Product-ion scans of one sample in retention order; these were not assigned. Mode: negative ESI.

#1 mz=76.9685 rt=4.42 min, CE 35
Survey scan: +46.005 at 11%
m/z	相対強度
59.966	1
76.968	100

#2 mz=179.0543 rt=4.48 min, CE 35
m/z	相対強度
56.994	41
74.976	38
75.007	100
82.052	37
94.979	49
122.966	51
179.055	76

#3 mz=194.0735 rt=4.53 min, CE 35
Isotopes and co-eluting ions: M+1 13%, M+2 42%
m/z	相対強度
65.668	58
68.535	68
72.418	69
102.055	100
114.560	74
187.760	60

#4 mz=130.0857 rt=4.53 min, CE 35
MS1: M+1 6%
m/z	相対強度
130.086	100

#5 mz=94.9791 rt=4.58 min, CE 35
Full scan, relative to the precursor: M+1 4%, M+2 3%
m/z	相対強度
76.969	100
94.979	51

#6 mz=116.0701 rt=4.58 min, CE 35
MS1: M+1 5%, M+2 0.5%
m/z	相対強度
59.984	22
71.012	2
86.023	7
88.039	2
116.070	100

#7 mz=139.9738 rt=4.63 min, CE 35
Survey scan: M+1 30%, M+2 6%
m/z	相対強度
51.075	21
73.028	100
78.958	32
87.923	23
95.042	22
95.984	21
113.933	37
129.128	22

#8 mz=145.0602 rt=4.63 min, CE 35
m/z	相対強度
56.994	100
60.992	16
61.019	10
74.023	25
80.010	6
84.044	16
88.039	25
90.128	4
100.984	21
101.059	13
101.071	75
118.040	7
145.060	89

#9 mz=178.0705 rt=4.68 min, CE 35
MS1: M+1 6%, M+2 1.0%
m/z	相対強度
60.992	100
79.956	7
116.070	8

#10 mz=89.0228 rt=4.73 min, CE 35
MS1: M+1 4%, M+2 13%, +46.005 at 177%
m/z	相対強度
59.013	1
71.012	3
73.010	2
89.023	100

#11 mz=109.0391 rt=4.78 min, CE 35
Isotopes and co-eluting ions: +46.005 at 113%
m/z	相対強度
79.378	31
83.012	100
88.620	29
91.152	35
101.622	30

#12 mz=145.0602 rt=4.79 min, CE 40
m/z	相対強度
59.013	69
65.096	39
67.010	39
71.012	62
75.007	93
85.028	93
87.007	100

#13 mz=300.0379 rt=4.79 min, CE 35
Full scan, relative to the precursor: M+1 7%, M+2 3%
m/z	相対強度
96.959	57
138.969	78
180.980	20
198.990	100
300.038	40

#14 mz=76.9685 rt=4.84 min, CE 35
m/z	相対強度
59.966	1
76.968	100

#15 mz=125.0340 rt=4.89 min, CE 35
m/z	相対強度
60.790	10
64.804	8
72.860	8
78.299	8
81.044	100
91.185	10
95.719	8
125.034	14

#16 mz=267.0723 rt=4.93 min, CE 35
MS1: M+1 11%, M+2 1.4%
m/z	相対強度
135.030	100
267.072	19

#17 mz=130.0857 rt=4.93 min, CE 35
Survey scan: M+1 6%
m/z	相対強度
59.996	1
65.013	1
68.021	2
130.086	100

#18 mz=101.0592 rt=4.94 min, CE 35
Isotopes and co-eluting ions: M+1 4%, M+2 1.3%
m/z	相対強度
56.994	12
60.992	9
60.994	2
68.036	1
80.010	2
101.059	100

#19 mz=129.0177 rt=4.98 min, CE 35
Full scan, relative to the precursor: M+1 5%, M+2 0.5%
m/z	相対強度
57.033	33
58.992	78
67.017	100
68.994	69
83.012	5
83.049	5
85.028	20
129.017	12

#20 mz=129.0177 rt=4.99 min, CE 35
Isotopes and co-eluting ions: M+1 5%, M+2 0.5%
m/z	相対強度
61.893	33
70.888	39
74.023	52
87.044	100
87.055	79
102.925	36

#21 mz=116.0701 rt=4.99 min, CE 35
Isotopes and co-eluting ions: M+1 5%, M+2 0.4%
m/z	相対強度
59.984	21
71.012	3
86.023	5
88.039	4
116.070	100

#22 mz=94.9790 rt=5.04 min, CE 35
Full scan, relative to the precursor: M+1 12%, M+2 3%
m/z	相対強度
76.968	100
94.979	50

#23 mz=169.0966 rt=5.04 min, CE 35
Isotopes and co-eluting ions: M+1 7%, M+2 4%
m/z	相対強度
71.012	7
81.952	2
82.028	2
125.095	4
150.988	2
169.097	100

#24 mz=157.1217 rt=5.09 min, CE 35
m/z	相対強度
56.994	3
60.992	6
87.070	2
92.094	2
94.921	2
113.059	11
130.039	3
157.122	100

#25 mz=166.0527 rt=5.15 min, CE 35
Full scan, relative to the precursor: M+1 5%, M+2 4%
m/z	相対強度
79.956	38
80.964	3
166.053	100

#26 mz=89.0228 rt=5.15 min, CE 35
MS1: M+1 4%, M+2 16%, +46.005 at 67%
m/z	相対強度
59.012	2
68.967	1
71.012	4
73.010	2
89.023	100

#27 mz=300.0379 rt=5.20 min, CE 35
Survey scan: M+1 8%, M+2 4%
m/z	相対強度
96.959	50
138.969	73
180.980	17
198.990	100
300.038	37

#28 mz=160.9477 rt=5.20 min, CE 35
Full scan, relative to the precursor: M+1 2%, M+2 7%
m/z	相対強度
60.992	100
72.968	47
95.984	20
116.958	14

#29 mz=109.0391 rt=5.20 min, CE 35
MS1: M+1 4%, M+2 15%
m/z	相対強度
54.442	13
57.868	13
71.348	14
83.012	100

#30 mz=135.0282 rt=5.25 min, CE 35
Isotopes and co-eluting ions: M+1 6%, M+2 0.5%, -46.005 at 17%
m/z	相対強度
72.992	15
75.007	100
89.023	4
117.018	9
135.028	72

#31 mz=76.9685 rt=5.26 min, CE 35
m/z	相対強度
59.966	1
76.968	100

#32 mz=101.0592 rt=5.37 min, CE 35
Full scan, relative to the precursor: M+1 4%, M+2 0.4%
m/z	相対強度
56.994	8
60.992	8
70.003	1
86.075	1
101.059	100

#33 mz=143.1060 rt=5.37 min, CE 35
m/z	相対強度
71.012	7
71.916	3
80.915	8
87.007	4
87.055	6
96.992	8
99.044	13
115.049	5
124.986	59
125.034	4
143.106	100

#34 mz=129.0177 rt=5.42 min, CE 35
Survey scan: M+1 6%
m/z	相対強度
57.033	27
58.992	100
67.017	64
68.994	94
71.012	17
83.012	6
85.028	39
99.007	8
129.017	14

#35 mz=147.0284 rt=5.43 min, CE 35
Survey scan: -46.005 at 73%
m/z	相対強度
59.012	54
68.910	56
75.007	80
85.028	92
87.007	100
117.988	58
147.028	81

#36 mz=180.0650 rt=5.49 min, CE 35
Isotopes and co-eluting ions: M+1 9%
m/z	相対強度
72.008	34
93.033	25
119.049	62
163.039	100
180.065	99

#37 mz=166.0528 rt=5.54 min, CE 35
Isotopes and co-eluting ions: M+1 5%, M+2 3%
m/z	相対強度
79.956	37
80.964	3
166.053	100

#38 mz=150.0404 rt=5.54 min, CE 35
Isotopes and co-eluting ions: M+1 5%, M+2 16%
m/z	相対強度
79.272	87
88.762	81
91.183	96
105.330	75
110.831	74
121.057	79
124.695	100
135.079	71
137.471	77
137.771	77

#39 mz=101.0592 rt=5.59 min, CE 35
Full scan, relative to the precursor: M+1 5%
m/z	相対強度
61.745	84
71.068	100
72.467	87
73.096	79
74.547	87
82.535	99
97.398	90

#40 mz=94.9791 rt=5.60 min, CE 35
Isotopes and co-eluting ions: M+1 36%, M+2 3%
m/z	相対強度
76.968	100
94.979	50

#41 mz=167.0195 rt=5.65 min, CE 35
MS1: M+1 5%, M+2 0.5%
m/z	相対強度
69.008	4
96.019	8
124.014	61
167.020	100

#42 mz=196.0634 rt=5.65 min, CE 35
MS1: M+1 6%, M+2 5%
m/z	相対強度
55.013	3
79.956	16
80.963	3
152.037	6
160.841	3
162.029	3
196.063	100

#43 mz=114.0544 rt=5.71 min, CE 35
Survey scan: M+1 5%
m/z	相対強度
66.033	2
86.023	1
114.054	100

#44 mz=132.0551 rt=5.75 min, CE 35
m/z	相対強度
53.986	80
57.490	66
70.533	75
73.650	82
82.432	75
101.773	87
128.671	100

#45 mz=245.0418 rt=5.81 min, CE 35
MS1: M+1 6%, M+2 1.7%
m/z	相対強度
78.957	40
152.994	100
171.005	53
245.042	51

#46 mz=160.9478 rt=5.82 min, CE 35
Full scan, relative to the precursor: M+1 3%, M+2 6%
m/z	相対強度
60.992	100
72.968	44
95.984	23
116.958	15

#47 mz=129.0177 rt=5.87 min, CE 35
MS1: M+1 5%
m/z	相対強度
57.033	20
58.992	100
67.017	78
68.994	91
71.012	9
83.012	5
83.049	7
85.028	24
129.018	14

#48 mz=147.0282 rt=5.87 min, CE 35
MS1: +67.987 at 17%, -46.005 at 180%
m/z	相対強度
57.033	24
57.962	22
59.012	33
71.012	53
75.007	44
85.028	48
87.007	66
101.023	24
147.028	100

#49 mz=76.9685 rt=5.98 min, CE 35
m/z	相対強度
59.966	1
76.969	100

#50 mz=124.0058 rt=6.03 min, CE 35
m/z	相対強度
79.956	40
124.006	100

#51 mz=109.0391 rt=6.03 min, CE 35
m/z	相対強度
50.580	7
52.522	7
56.355	6
56.714	8
65.544	7
71.768	6
80.037	7
83.012	100
90.316	7
95.618	7
98.007	7

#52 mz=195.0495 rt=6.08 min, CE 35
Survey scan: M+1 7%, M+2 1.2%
m/z	相対強度
59.012	10
71.012	7
72.992	8
75.007	100
85.028	6
87.007	11
89.023	20
99.007	5
129.018	21
141.018	4
159.029	5
177.039	25
195.049	82

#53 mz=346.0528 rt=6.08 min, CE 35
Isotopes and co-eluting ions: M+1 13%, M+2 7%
m/z	相対強度
78.957	5
87.007	100
100.039	61
184.984	4
207.999	4

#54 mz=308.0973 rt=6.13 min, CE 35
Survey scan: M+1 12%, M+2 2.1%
m/z	相対強度
87.007	100
98.060	15
170.044	12

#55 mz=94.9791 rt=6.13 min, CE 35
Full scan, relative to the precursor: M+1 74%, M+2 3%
m/z	相対強度
76.968	100
94.979	51

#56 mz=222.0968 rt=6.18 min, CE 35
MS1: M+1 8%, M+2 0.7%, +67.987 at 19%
m/z	相対強度
57.033	5
59.012	8
59.984	10
60.992	100
71.012	10
73.028	43
83.012	5
87.007	5
101.023	40
130.049	11
166.053	15

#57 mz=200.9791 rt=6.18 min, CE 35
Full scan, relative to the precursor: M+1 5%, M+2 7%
m/z	相対強度
60.992	14
71.012	6
73.028	8
77.014	6
101.023	100
112.999	5

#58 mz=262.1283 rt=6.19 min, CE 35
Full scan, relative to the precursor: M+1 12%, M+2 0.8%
m/z	相対強度
57.033	5
59.012	8
71.012	17
73.028	13
83.012	5
101.023	100
124.006	16
146.080	13

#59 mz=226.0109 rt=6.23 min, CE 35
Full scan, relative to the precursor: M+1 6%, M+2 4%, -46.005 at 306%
m/z	相対強度
87.007	100
100.039	76
119.106	26
121.850	24
126.002	24
128.071	48

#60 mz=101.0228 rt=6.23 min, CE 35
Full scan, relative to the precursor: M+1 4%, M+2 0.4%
m/z	相対強度
53.778	68
64.681	70
67.435	79
74.030	84
78.559	71
90.901	100

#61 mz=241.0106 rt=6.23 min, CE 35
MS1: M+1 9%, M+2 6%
m/z	相対強度
57.033	7
71.012	22
72.968	4
73.028	10
74.966	7
83.012	7
101.023	100
112.999	5
132.935	5
153.031	7

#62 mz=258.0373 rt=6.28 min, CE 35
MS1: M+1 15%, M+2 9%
m/z	相対強度
72.008	23
74.023	8
99.044	5
118.049	100
124.006	14

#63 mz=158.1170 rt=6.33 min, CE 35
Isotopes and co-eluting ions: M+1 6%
m/z	相対強度
93.066	1
99.044	1
128.070	1
158.117	100

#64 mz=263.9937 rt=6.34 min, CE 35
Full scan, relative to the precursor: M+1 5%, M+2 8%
m/z	相対強度
79.956	5
124.006	100

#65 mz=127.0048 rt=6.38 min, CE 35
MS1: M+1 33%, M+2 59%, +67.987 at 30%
m/z	相対強度
57.033	14
58.992	100
67.017	40
68.994	90
71.012	7
83.012	6
85.028	19

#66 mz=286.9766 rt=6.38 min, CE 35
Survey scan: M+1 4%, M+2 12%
m/z	相対強度
79.956	5
124.006	100

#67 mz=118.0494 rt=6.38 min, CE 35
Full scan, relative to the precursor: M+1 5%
m/z	相対強度
72.008	100
74.023	97
118.049	40

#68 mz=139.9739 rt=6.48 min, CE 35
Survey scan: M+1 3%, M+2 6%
m/z	相対強度
51.288	18
55.124	17
58.326	18
60.992	35
63.503	17
95.984	100
97.003	48

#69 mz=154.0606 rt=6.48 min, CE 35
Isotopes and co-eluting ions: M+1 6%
m/z	相対強度
67.029	3
72.008	6
80.036	3
81.044	5
93.044	35
108.055	6
109.039	3
110.071	15
118.040	2
136.050	6
137.034	35
154.061	100

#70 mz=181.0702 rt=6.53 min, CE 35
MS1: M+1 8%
m/z	相対強度
59.012	30
71.012	75
73.028	27
83.012	5
85.028	14
87.007	5
89.023	72
97.028	5
101.023	77
113.023	12
115.039	6
119.034	14
163.060	11
181.070	100

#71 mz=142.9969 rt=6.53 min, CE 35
m/z	相対強度
56.994	17
59.012	9
68.020	8
68.939	9
71.012	100
83.049	12
87.007	28
101.059	38
112.986	10
114.065	9
115.002	87
118.040	11
127.002	13
127.049	17

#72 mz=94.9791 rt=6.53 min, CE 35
m/z	相対強度
76.969	100
94.979	49

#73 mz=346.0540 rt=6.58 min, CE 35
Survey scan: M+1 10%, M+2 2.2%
m/z	相対強度
78.958	100
96.968	34
134.046	15
150.979	5

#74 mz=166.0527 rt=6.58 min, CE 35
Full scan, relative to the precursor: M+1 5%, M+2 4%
m/z	相対強度
79.956	37
80.964	3
166.053	100

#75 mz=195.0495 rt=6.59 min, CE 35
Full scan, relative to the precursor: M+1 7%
m/z	相対強度
59.012	5
71.012	7
72.992	9
75.007	100
85.028	6
87.007	12
89.023	16
97.003	22
99.007	10
129.018	34
138.940	5
159.028	12
177.039	13
195.049	65

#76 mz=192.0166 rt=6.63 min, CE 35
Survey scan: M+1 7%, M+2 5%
m/z	相対強度
71.012	15
78.958	100
81.040	11
82.047	22
105.936	9
154.958	12

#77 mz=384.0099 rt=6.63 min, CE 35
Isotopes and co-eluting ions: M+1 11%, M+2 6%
m/z	相対強度
78.958	20
134.046	100
138.979	4

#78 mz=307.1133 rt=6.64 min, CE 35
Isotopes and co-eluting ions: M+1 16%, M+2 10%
m/z	相対強度
71.012	8
72.008	29
82.028	41
84.044	37
113.070	14
125.071	15
130.049	9
143.081	31
145.060	21
157.109	8
169.001	19
170.045	11
180.086	63
187.071	100

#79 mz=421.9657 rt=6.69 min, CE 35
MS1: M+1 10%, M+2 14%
m/z	相対強度
78.957	7
134.046	100

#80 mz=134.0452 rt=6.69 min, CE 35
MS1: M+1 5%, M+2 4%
m/z	相対強度
65.013	1
92.024	2
107.035	12
134.046	100

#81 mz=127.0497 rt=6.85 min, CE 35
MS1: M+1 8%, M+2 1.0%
m/z	相対強度
57.033	11
58.992	100
67.017	29
67.029	7
68.994	90
71.012	18
72.992	9
83.012	6
84.035	6
85.028	14
85.064	5
87.056	6
111.045	8
123.964	5

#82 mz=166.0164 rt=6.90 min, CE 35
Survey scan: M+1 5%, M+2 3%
m/z	相対強度
68.994	22
74.022	12
79.956	100
80.955	9
80.964	57
81.963	7
89.041	11
100.039	5
118.040	8
127.050	18
128.034	6
136.006	9
137.010	20
150.016	40

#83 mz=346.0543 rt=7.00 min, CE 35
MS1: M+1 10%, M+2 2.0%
m/z	相対強度
78.958	100
96.968	36
134.046	15
150.978	5
346.054	4

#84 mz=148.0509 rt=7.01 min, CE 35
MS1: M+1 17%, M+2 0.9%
m/z	相対強度
71.012	11
74.022	14
76.969	5
78.958	7
89.023	6
89.041	15
90.017	7
103.058	10
104.061	97
105.065	78
131.044	100
131.063	14
132.047	8

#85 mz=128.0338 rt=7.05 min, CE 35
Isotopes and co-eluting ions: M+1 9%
m/z	相対強度
82.028	4
104.937	1
128.034	100

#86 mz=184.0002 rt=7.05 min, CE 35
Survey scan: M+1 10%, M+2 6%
m/z	相対強度
98.023	1
100.039	5
128.034	1
156.006	1
165.989	3
166.992	1
184.000	100

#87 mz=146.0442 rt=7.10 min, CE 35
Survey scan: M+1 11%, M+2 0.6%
m/z	相対強度
102.054	100
128.034	51
146.044	37

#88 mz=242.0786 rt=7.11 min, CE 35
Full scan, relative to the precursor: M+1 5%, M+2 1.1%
m/z	相対強度
71.012	6
78.958	100
88.039	54
122.914	4
127.050	8
130.060	6
145.060	10
152.994	17
153.997	11
168.042	32
169.045	42
172.009	5

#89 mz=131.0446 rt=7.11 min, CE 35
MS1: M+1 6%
m/z	相対強度
65.013	35
71.446	27
72.421	23
93.512	25
115.919	100
116.023	29
122.754	25

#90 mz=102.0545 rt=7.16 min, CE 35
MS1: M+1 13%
m/z	相対強度
52.920	1
60.992	1
73.028	3
80.910	1
102.055	100

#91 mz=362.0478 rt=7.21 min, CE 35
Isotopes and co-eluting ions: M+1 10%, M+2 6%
m/z	相対強度
87.007	7
88.039	6
116.034	100

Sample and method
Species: Mus musculus
Mass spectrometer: Thermo Q Exactive Orbitrap
Sample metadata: method: HILIC, polarity switching, 13C-glucose tracing; material: placenta; genotype: Akita (diabetic dam); chromatography: HILIC; SeQuant ZIC-HILIC (150 x 2.1mm,5um)
Title: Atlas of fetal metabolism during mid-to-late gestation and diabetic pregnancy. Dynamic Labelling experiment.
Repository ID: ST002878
